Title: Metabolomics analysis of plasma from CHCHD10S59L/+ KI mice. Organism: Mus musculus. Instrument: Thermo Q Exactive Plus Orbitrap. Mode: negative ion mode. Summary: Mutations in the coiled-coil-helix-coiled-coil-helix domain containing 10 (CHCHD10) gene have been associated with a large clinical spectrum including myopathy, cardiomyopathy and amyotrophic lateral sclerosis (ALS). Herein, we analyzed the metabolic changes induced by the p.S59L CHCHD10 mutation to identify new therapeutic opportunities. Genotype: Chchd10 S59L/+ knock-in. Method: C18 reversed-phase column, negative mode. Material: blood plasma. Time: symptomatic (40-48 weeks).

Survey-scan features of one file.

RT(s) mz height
608 241.108 3.3e5
608 259.155 1.6e5
609 253.070 2.6e5
609 251.129 1.8e5
609 403.141 1.6e5
610 211.097 1.7e5
610 428.227 2.2e5
611 313.120 3.4e5
611 357.204 1.6e5
611 221.059 2.8e5
611 185.081 2.7e5
611 311.151 1.9e5
611 103.919 4.4e5
613 291.122 5.9e5
613 245.140 5.6e5
613 316.213 2.0e5
614 359.110 1.7e5
614 259.155 2.7e5
614 118.926 3.2e5
615 227.129 5.5e5
615 285.135 5.4e5
616 295.117 3.4e5
617 421.041 2.2e5
617 183.102 6.9e5
617 182.154 2.6e5
617 425.217 2.5e5
617 447.199 2.3e5
617 281.054 2.3e5
617 346.036 2.1e5
617 239.069 1.8e5
617 294.133 1.6e5
617 285.066 8.4e5
617 139.112 5.4e5
617 353.054 4.3e5
617 427.058 2.4e5
618 118.926 3.6e5
618 323.021 2.5e5
618 359.071 7.1e5
618 355.140 4.4e5
618 157.012 2.0e5
